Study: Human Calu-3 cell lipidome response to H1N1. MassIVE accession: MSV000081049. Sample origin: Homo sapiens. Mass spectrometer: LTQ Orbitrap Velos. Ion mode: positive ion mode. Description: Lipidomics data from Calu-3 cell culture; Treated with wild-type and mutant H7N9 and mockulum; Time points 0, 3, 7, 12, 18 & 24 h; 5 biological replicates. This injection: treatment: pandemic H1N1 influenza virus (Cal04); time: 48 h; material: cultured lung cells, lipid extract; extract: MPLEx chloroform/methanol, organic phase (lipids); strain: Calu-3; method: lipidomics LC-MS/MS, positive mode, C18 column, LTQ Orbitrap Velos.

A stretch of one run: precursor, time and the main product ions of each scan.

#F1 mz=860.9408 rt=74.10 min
1) 184.0435 / 243
2) 589.6047 / 157
3) 607.5402 / 109
4) 619.3955 / 80
5) 634.2565 / 87
6) 676.7502 / 82
7) 712.5938 / 90
8) 815.5005 / 89
9) 822.6663 / 93
10) 825.6876 / 196
11) 839.4907 / 103
12) 842.9160 / 250
13) 843.8203 / 999
14) 848.6886 / 199

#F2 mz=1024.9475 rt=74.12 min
1) 613.6162 / 75
2) 626.6451 / 43
3) 627.6825 / 48
4) 675.8146 / 209
5) 678.8151 / 58
6) 679.7489 / 61
7) 739.7015 / 48
8) 740.7698 / 67
9) 741.8026 / 157
10) 765.6360 / 46
11) 965.9584 / 53
12) 1006.0631 / 44
13) 1007.3605 / 240
14) 1008.0187 / 999

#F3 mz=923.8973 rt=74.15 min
1) 538.5276 / 124
2) 578.7529 / 126
3) 585.5373 / 152
4) 591.8093 / 115
5) 614.6526 / 127
6) 626.4117 / 120
7) 664.0911 / 134
8) 838.9149 / 143
9) 863.8181 / 194
10) 883.2612 / 205
11) 895.1729 / 108
12) 905.8682 / 999
13) 906.9713 / 287
14) 915.3749 / 165

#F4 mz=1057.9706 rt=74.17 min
1) 619.7509 / 357
2) 631.9315 / 375
3) 701.9376 / 386
4) 802.6569 / 364
5) 805.0461 / 488
6) 889.7908 / 418
7) 937.1274 / 531
8) 960.5503 / 399
9) 1007.1527 / 605
10) 1015.6963 / 480
11) 1021.9722 / 787
12) 1037.3086 / 425
13) 1039.9351 / 999
14) 1051.7881 / 618

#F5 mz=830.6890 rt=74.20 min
1) 183.9680 / 999
2) 510.5954 / 12
3) 566.5194 / 16
4) 592.4722 / 13
5) 709.7554 / 11
6) 718.6478 / 18
7) 770.6079 / 25
8) 775.0574 / 14
9) 801.9634 / 15
10) 812.3945 / 24
11) 813.1927 / 41
12) 814.2828 / 25
13) 821.7311 / 12

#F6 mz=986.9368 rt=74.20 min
1) 95.0845 / 168
2) 109.0999 / 172
3) 121.0997 / 92
4) 135.1152 / 166
5) 265.2478 / 242
6) 388.0289 / 137
7) 390.0291 / 179
8) 601.5103 / 92
9) 603.5236 / 491
10) 631.5623 / 105
11) 659.5866 / 102
12) 687.6169 / 999
13) 689.6370 / 149
14) 713.6340 / 149

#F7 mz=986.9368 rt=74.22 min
1) 575.3969 / 95
2) 603.7336 / 317
3) 631.6014 / 202
4) 685.8038 / 151
5) 687.6578 / 999
6) 689.5796 / 122
7) 713.7358 / 115
8) 789.7535 / 106
9) 927.8367 / 137
10) 928.8250 / 190
11) 950.1340 / 83
12) 952.0052 / 234
13) 968.7498 / 283
14) 969.9727 / 716

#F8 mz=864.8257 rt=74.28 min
1) 551.5454 / 270
2) 552.7195 / 400
3) 565.6490 / 269
4) 577.6682 / 511
5) 591.7180 / 854
6) 679.9407 / 346
7) 734.5500 / 282
8) 741.5927 / 237
9) 805.1479 / 686
10) 824.7897 / 271
11) 828.1689 / 336
12) 838.2456 / 234
13) 846.7234 / 684
14) 847.7266 / 999

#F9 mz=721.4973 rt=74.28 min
1) 124.9982 / 23
2) 184.0706 / 999
3) 185.0742 / 84

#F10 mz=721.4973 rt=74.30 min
1) 184.0425 / 999
2) 185.1319 / 162
3) 379.1856 / 72
4) 477.4301 / 92
5) 533.6251 / 160
6) 581.0887 / 107
7) 594.4117 / 178
8) 595.4734 / 115
9) 661.5681 / 181
10) 693.8198 / 76
11) 700.5214 / 70
12) 702.8458 / 248
13) 703.6475 / 726
14) 704.6653 / 123

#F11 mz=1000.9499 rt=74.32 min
1) 475.6737 / 136
2) 605.6671 / 171
3) 631.7583 / 201
4) 673.5979 / 179
5) 701.9398 / 602
6) 727.7511 / 184
7) 758.7694 / 141
8) 825.9105 / 125
9) 969.1494 / 124
10) 970.9067 / 310
11) 971.5629 / 134
12) 982.3933 / 599
13) 983.2512 / 487
14) 984.0939 / 999

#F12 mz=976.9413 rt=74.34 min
1) 564.6454 / 61
2) 648.0861 / 47
3) 648.8120 / 129
4) 649.7349 / 153
5) 674.5595 / 48
6) 675.7301 / 76
7) 676.7548 / 87
8) 677.7380 / 201
9) 695.6957 / 61
10) 702.6555 / 281
11) 703.8098 / 479
12) 938.1517 / 59
13) 958.8293 / 158
14) 959.9750 / 999

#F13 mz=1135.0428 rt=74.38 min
1) 448.1811 / 140
2) 612.6326 / 191
3) 687.9252 / 174
4) 834.0131 / 142
5) 868.9208 / 248
6) 1044.3700 / 193
7) 1075.0321 / 286
8) 1081.2842 / 358
9) 1089.5830 / 524
10) 1090.3168 / 167
11) 1092.8104 / 259
12) 1096.2374 / 180
13) 1117.1735 / 999
14) 1133.1611 / 154

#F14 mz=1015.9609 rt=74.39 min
1) 604.7252 / 326
2) 631.7075 / 206
3) 632.6262 / 320
4) 649.4790 / 213
5) 688.7666 / 201
6) 690.8164 / 224
7) 715.6663 / 698
8) 716.8259 / 779
9) 931.0383 / 247
10) 932.5038 / 198
11) 971.0966 / 213
12) 981.4631 / 215
13) 998.1627 / 999
14) 999.0582 / 695

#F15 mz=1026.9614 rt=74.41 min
1) 673.7450 / 324
2) 675.7451 / 106
3) 724.6857 / 126
4) 727.7347 / 212
5) 914.2124 / 138
6) 944.8848 / 194
7) 966.4125 / 188
8) 967.1111 / 144
9) 982.2219 / 199
10) 994.0422 / 104
11) 1008.1469 / 322
12) 1009.0159 / 377
13) 1010.1534 / 999
14) 1011.1611 / 126

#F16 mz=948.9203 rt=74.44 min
1) 630.6311 / 249
2) 663.8471 / 230
3) 679.8416 / 258
4) 693.6833 / 292
5) 789.4719 / 246
6) 836.9263 / 338
7) 864.3303 / 355
8) 873.0887 / 213
9) 889.3573 / 705
10) 906.1057 / 260
11) 911.6161 / 250
12) 923.3877 / 220
13) 930.9680 / 787
14) 931.8248 / 999

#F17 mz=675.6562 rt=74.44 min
1) 95.0843 / 282
2) 97.0999 / 999
3) 99.1156 / 46
4) 109.0997 / 266
5) 111.1153 / 560
6) 121.0995 / 119
7) 123.1153 / 125
8) 125.1306 / 116
9) 135.1148 / 87
10) 137.1307 / 63
11) 149.1304 / 59
12) 151.1463 / 48
13) 265.2471 / 55
14) 675.6558 / 231

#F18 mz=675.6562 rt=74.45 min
1) 169.2022 / 184
2) 191.1208 / 202
3) 197.2318 / 255
4) 289.3144 / 478
5) 307.2288 / 733
6) 309.0715 / 227
7) 321.1095 / 210
8) 337.3706 / 316
9) 373.3506 / 993
10) 391.3971 / 999
11) 419.4431 / 588
12) 615.5309 / 331
13) 657.5963 / 990
14) 658.5765 / 177

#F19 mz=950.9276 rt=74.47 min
1) 551.5808 / 127
2) 564.5740 / 97
3) 565.4846 / 104
4) 650.7560 / 214
5) 651.7155 / 159
6) 663.7228 / 121
7) 676.8362 / 142
8) 677.8152 / 999
9) 802.7537 / 91
10) 816.1243 / 101
11) 892.5270 / 119
12) 897.3130 / 101
13) 932.7927 / 331
14) 933.8763 / 452

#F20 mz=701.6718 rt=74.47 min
1) 93.0687 / 33
2) 95.0843 / 267
3) 97.0999 / 999
4) 107.0838 / 40
5) 109.0998 / 227
6) 111.1153 / 536
7) 121.0994 / 103
8) 123.1150 / 103
9) 125.1309 / 121
10) 135.1151 / 76
11) 137.1306 / 70
12) 149.1300 / 46
13) 163.1458 / 30
14) 701.6688 / 126

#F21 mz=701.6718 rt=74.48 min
1) 179.1941 / 88
2) 219.2168 / 83
3) 223.1251 / 99
4) 307.3405 / 322
5) 335.2921 / 84
6) 345.4284 / 128
7) 363.3718 / 93
8) 391.3659 / 941
9) 401.4485 / 487
10) 419.4994 / 999
11) 433.3993 / 158
12) 558.7163 / 106
13) 683.0319 / 243
14) 683.8617 / 518

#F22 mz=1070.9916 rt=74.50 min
1) 603.6109 / 101
2) 659.7770 / 215
3) 661.8882 / 96
4) 685.6455 / 86
5) 687.8271 / 261
6) 689.7292 / 139
7) 715.7000 / 349
8) 743.8104 / 122
9) 771.8871 / 535
10) 959.1282 / 128
11) 1033.2450 / 172
12) 1052.9762 / 221
13) 1053.9586 / 352
14) 1070.9886 / 999

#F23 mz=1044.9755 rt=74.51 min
1) 95.0843 / 334
2) 97.1000 / 203
3) 109.0997 / 226
4) 123.1152 / 161
5) 265.2487 / 194
6) 631.5557 / 599
7) 633.5730 / 264
8) 659.5862 / 340
9) 661.6018 / 298
10) 689.6339 / 285
11) 717.6636 / 595
12) 743.6779 / 151
13) 745.6951 / 999
14) 771.7122 / 217

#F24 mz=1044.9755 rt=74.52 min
1) 577.6960 / 161
2) 603.7302 / 150
3) 631.6365 / 902
4) 633.6802 / 322
5) 659.7976 / 466
6) 661.6570 / 437
7) 687.6414 / 246
8) 689.6512 / 346
9) 715.7921 / 189
10) 717.7793 / 971
11) 743.8540 / 305
12) 745.8083 / 999
13) 771.8372 / 246
14) 1027.9968 / 395

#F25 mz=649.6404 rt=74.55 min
1) 95.0844 / 372
2) 97.1001 / 301
3) 99.1155 / 187
4) 109.0997 / 273
5) 111.1155 / 190
6) 113.1305 / 128
7) 123.1149 / 182
8) 127.1457 / 86
9) 137.1310 / 81
10) 141.1607 / 63
11) 239.2321 / 164
12) 297.2731 / 160
13) 537.2627 / 66
14) 649.6392 / 999

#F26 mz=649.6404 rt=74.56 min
1) 155.0662 / 217
2) 197.0770 / 114
3) 225.1124 / 424
4) 239.2176 / 354
5) 281.2956 / 211
6) 297.2049 / 212
7) 375.3410 / 306
8) 501.5668 / 128
9) 589.2421 / 283
10) 591.4739 / 128
11) 593.3923 / 583
12) 603.3395 / 126
13) 631.4477 / 999
14) 632.5154 / 397

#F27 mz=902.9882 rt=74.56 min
1) 95.0841 / 199
2) 97.1001 / 111
3) 109.0999 / 165
4) 111.1163 / 62
5) 121.0997 / 133
6) 135.0786 / 60
7) 135.1147 / 108
8) 184.0704 / 765
9) 265.2481 / 203
10) 266.9848 / 67
11) 601.5049 / 122
12) 603.5247 / 999
13) 605.5416 / 78
14) 902.9823 / 121

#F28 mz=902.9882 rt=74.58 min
1) 351.2862 / 181
2) 551.7029 / 155
3) 555.6989 / 158
4) 603.6138 / 999
5) 605.5200 / 315
6) 622.8561 / 216
7) 839.5554 / 128
8) 843.7030 / 243
9) 859.7018 / 154
10) 867.9596 / 276
11) 868.7303 / 133
12) 885.0940 / 187
13) 885.7369 / 905
14) 886.9320 / 149

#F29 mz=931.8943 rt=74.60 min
1) 563.6876 / 505
2) 604.7491 / 243
3) 605.9025 / 161
4) 606.6324 / 146
5) 630.6370 / 136
6) 631.7539 / 237
7) 632.7192 / 260
8) 647.9368 / 156
9) 649.8165 / 454
10) 675.7455 / 999
11) 872.8141 / 264
12) 896.0736 / 150
13) 914.0481 / 402
14) 914.9427 / 442

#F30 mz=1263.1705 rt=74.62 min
1) 537.6155 / 307
2) 717.8669 / 363
3) 727.8373 / 353
4) 756.9980 / 304
5) 911.7152 / 295
6) 1201.4133 / 497
7) 1203.5837 / 433
8) 1213.7383 / 520
9) 1217.4095 / 376
10) 1218.2866 / 405
11) 1222.4834 / 314
12) 1245.9755 / 999
13) 1246.6238 / 538
14) 1247.4153 / 682

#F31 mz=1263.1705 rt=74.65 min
1) 703.9055 / 303
2) 716.3134 / 162
3) 803.4423 / 146
4) 886.7653 / 263
5) 978.8876 / 202
6) 1006.3771 / 150
7) 1037.6185 / 295
8) 1139.9742 / 349
9) 1161.5260 / 218
10) 1203.2748 / 476
11) 1217.5322 / 274
12) 1231.5864 / 150
13) 1245.3787 / 999
14) 1246.2089 / 419

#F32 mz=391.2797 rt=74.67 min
1) 71.1054 / 65
2) 113.0695 / 293
3) 148.9744 / 914
4) 149.8070 / 11
5) 167.0462 / 198
6) 261.0095 / 285
7) 279.1237 / 999
8) 331.2610 / 15
9) 373.3672 / 44
10) 374.1612 / 20

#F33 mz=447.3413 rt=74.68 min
1) 99.0766 / 66
2) 123.1526 / 18
3) 141.1388 / 553
4) 148.9786 / 67
5) 275.1415 / 28
6) 289.1187 / 999
7) 307.1673 / 309
8) 387.0659 / 28
9) 387.7937 / 33
10) 388.9526 / 26
11) 391.2838 / 18
12) 404.2152 / 35
13) 429.3240 / 124
14) 430.2107 / 30

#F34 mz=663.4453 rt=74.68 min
1) 439.1970 / 133
2) 495.2588 / 999
3) 551.3199 / 687
4) 607.3815 / 171
5) 663.4473 / 14

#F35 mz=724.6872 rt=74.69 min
1) 95.0843 / 233
2) 119.0834 / 292
3) 121.0991 / 206
4) 133.0837 / 481
5) 133.0989 / 203
6) 157.0999 / 164
7) 203.1750 / 349
8) 266.2806 / 234
9) 361.2678 / 999
10) 364.2566 / 518
11) 445.9754 / 161
12) 496.2280 / 154
13) 527.0702 / 161
14) 706.7001 / 182

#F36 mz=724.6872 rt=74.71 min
1) 361.3903 / 482
2) 364.3239 / 999
3) 369.4250 / 74
4) 468.5008 / 209
5) 540.7845 / 109
6) 648.5902 / 69
7) 663.5519 / 89
8) 664.6127 / 164
9) 666.5956 / 248
10) 681.6250 / 178
11) 688.5427 / 132
12) 689.5665 / 222
13) 706.6273 / 881
14) 707.6100 / 757

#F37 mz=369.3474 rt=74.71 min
1) 95.0844 / 161
2) 109.0998 / 233
3) 123.1153 / 110
4) 135.1150 / 263
5) 147.1148 / 368
6) 149.1305 / 167
7) 161.1304 / 331
8) 175.1457 / 159
9) 189.1611 / 107
10) 215.1763 / 134
11) 243.2073 / 118
12) 259.2386 / 132
13) 327.0735 / 167
14) 369.3467 / 999

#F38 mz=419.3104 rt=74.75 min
1) 95.0844 / 66
2) 109.0994 / 91
3) 111.0903 / 72
4) 117.0682 / 46
5) 121.1007 / 41
6) 123.0785 / 41
7) 123.1145 / 50
8) 135.0785 / 281
9) 149.0211 / 999
10) 207.9680 / 51
11) 401.2411 / 82
12) 401.3421 / 43
13) 402.2176 / 47
14) 419.3103 / 294

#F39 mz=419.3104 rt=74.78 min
1) 127.0498 / 534
2) 149.0291 / 117
3) 167.1146 / 52
4) 273.8319 / 50
5) 275.0988 / 999
6) 289.0796 / 71
7) 293.1388 / 338
8) 359.0493 / 77
9) 361.2458 / 57
10) 363.3119 / 41
11) 373.1328 / 39
12) 383.2543 / 44
13) 401.3060 / 333
14) 402.2569 / 188

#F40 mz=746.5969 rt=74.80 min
1) 183.9987 / 999
2) 482.5674 / 17
3) 547.3829 / 196
4) 563.6503 / 16
5) 605.5806 / 182
6) 660.3939 / 17
7) 667.3068 / 20
8) 686.1639 / 16
9) 688.6826 / 18
10) 690.5696 / 16
11) 711.6826 / 26
12) 727.7487 / 39
13) 728.5923 / 104
14) 729.7162 / 126

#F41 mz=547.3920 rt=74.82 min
1) 192.9790 / 33
2) 305.1209 / 999
3) 323.1103 / 201
4) 361.0185 / 27
5) 417.2536 / 74
6) 433.9324 / 28
7) 435.2170 / 522
8) 487.3169 / 75
9) 488.4254 / 26
10) 489.3285 / 50
11) 511.2192 / 25
12) 528.7336 / 38
13) 529.5481 / 222
14) 530.3919 / 473

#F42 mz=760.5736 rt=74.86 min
1) 184.0033 / 999
2) 281.1102 / 91
3) 283.1012 / 67
4) 431.1668 / 53
5) 504.3220 / 45
6) 505.0744 / 70
7) 547.4123 / 60
8) 619.6636 / 93
9) 700.5652 / 61
10) 702.6749 / 43
11) 725.7675 / 49
12) 741.7079 / 42
13) 742.7343 / 174
14) 743.6927 / 282

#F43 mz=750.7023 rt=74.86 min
1) 95.0846 / 46
2) 109.0996 / 37
3) 121.0994 / 35
4) 133.1001 / 51
5) 184.0705 / 999
6) 185.0744 / 281
7) 186.0746 / 135
8) 207.9688 / 35
9) 361.2704 / 72
10) 364.2565 / 39
11) 387.2831 / 183
12) 398.9888 / 161
13) 399.9927 / 81
14) 400.9905 / 406

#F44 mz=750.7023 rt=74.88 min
1) 184.1316 / 174
2) 361.3830 / 230
3) 364.2569 / 408
4) 387.4258 / 371
5) 390.2911 / 731
6) 392.4048 / 141
7) 609.4278 / 158
8) 691.7921 / 296
9) 692.9662 / 423
10) 706.8201 / 140
11) 707.7041 / 160
12) 714.7043 / 148
13) 732.5082 / 999
14) 733.6252 / 998

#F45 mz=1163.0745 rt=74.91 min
1) 638.5062 / 391
2) 790.0791 / 450
3) 861.9673 / 999
4) 889.8361 / 667
5) 1051.1841 / 337
6) 1057.1160 / 272
7) 1059.3086 / 446
8) 1109.6427 / 395
9) 1116.4651 / 360
10) 1119.2566 / 356
11) 1122.4683 / 521
12) 1129.0997 / 350
13) 1145.0201 / 592
14) 1153.9614 / 585

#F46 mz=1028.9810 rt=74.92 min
1) 617.6290 / 125
2) 647.7253 / 108
3) 659.6957 / 154
4) 673.7703 / 368
5) 729.8204 / 504
6) 755.8517 / 533
7) 773.2767 / 144
8) 962.2341 / 116
9) 968.5325 / 131
10) 982.1766 / 153
11) 992.9736 / 242
12) 1010.1459 / 284
13) 1010.8196 / 320
14) 1011.9594 / 999

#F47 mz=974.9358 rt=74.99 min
1) 675.7752 / 721
2) 686.3999 / 244
3) 703.7290 / 450
4) 705.8341 / 237
5) 845.0449 / 283
6) 848.9025 / 246
7) 862.9091 / 258
8) 880.5300 / 252
9) 888.6409 / 238
10) 933.0106 / 282
11) 952.3396 / 326
12) 955.9347 / 339
13) 956.9932 / 999
14) 957.9514 / 602

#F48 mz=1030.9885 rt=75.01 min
1) 426.0662 / 163
2) 675.8867 / 127
3) 677.8224 / 286
4) 682.5198 / 127
5) 731.8478 / 131
6) 778.3596 / 109
7) 970.9255 / 182
8) 988.1678 / 108
9) 994.6215 / 184
10) 995.9321 / 134
11) 1008.6056 / 164
12) 1012.6254 / 525
13) 1013.4475 / 176
14) 1014.0742 / 999

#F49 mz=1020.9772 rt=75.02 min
1) 95.0844 / 106
2) 97.1001 / 72
3) 109.0999 / 87
4) 111.1156 / 53
5) 123.1153 / 63
6) 125.1310 / 14
7) 137.1308 / 33
8) 151.1463 / 15
9) 267.2648 / 38
10) 305.3170 / 13
11) 323.3271 / 31
12) 397.3626 / 27
13) 663.6197 / 999
14) 719.6814 / 387

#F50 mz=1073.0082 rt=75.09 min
1) 390.0453 / 444
2) 426.0736 / 405
3) 661.6992 / 340
4) 687.8295 / 402
5) 689.8865 / 464
6) 745.8965 / 561
7) 773.8761 / 999
8) 799.6771 / 299
9) 885.3839 / 311
10) 930.0508 / 367
11) 961.0905 / 312
12) 1052.3972 / 644
13) 1054.9545 / 593
14) 1056.0022 / 294

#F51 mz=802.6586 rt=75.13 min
1) 183.9757 / 999
2) 491.0797 / 32
3) 562.6339 / 26
4) 576.8556 / 28
5) 585.6815 / 23
6) 687.6073 / 31
7) 730.6553 / 26
8) 742.6931 / 36
9) 755.5896 / 55
10) 760.8899 / 28
11) 767.0167 / 39
12) 782.1433 / 25
13) 784.6907 / 39
14) 785.6610 / 124

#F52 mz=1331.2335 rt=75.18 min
1) 384.2264 / 145
2) 415.4778 / 310
3) 571.7170 / 188
4) 600.7366 / 141
5) 611.6954 / 198
6) 961.2144 / 142
7) 1114.1552 / 153
8) 1233.8306 / 150
9) 1269.6616 / 146
10) 1272.4126 / 334
11) 1275.8147 / 341
12) 1314.4353 / 354
13) 1315.3170 / 999
14) 1316.0127 / 239

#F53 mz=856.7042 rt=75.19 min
1) 184.0237 / 999
2) 185.0863 / 16
3) 410.4844 / 26
4) 592.5637 / 23
5) 599.6229 / 10
6) 600.6438 / 21
7) 673.8523 / 20
8) 744.8284 / 27
9) 797.6038 / 14
10) 824.8574 / 21
11) 838.1096 / 29
12) 839.5553 / 35

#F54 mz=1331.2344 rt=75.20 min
1) 391.4098 / 158
2) 453.4022 / 159
3) 670.5096 / 171
4) 711.8332 / 150
5) 733.8033 / 152
6) 852.1864 / 180
7) 1027.8452 / 191
8) 1087.2887 / 223
9) 1232.5142 / 233
10) 1273.6851 / 216
11) 1286.4689 / 152
12) 1287.3771 / 248
13) 1312.7916 / 255
14) 1314.2351 / 999

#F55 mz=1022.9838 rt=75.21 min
1) 95.0843 / 219
2) 97.0999 / 125
3) 109.0997 / 154
4) 111.1152 / 78
5) 123.1154 / 105
6) 137.1308 / 48
7) 267.2644 / 47
8) 323.3280 / 40
9) 663.6174 / 231
10) 664.6224 / 999
11) 665.6253 / 931
12) 719.6819 / 83
13) 720.6846 / 404
14) 721.6874 / 393

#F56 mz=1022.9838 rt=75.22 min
1) 636.6194 / 13
2) 663.7440 / 310
3) 664.7153 / 999
4) 665.6868 / 889
5) 719.7268 / 55
6) 720.7761 / 214
7) 721.8317 / 250
8) 749.9098 / 13
9) 1005.0881 / 16

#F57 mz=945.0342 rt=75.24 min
1) 551.6564 / 77
2) 617.0868 / 117
3) 663.6519 / 129
4) 675.6114 / 84
5) 770.5438 / 94
6) 884.8306 / 92
7) 885.7776 / 113
8) 886.5383 / 115
9) 888.6605 / 83
10) 909.2969 / 164
11) 912.5985 / 117
12) 917.0317 / 107
13) 926.8359 / 601
14) 927.9567 / 999

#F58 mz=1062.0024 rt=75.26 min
1) 311.3884 / 404
2) 669.8310 / 954
3) 695.6464 / 231
4) 815.6854 / 227
5) 879.7124 / 369
6) 974.0173 / 999
7) 975.0199 / 393
8) 1013.1528 / 318
9) 1020.2245 / 196
10) 1029.3115 / 519
11) 1034.1364 / 335
12) 1037.0366 / 264
13) 1044.0887 / 939
14) 1054.3721 / 339

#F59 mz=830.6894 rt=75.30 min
1) 184.0075 / 999
2) 184.8805 / 19
3) 510.5120 / 15
4) 566.3990 / 13
5) 689.7115 / 21
6) 770.5015 / 13
7) 773.0754 / 18
8) 774.2025 / 15
9) 794.1287 / 11
10) 798.7610 / 13
11) 801.3507 / 12
12) 812.8040 / 46
13) 813.5963 / 15
14) 822.0958 / 16

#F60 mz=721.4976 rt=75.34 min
1) 124.9980 / 16
2) 184.0706 / 999
3) 185.0741 / 102
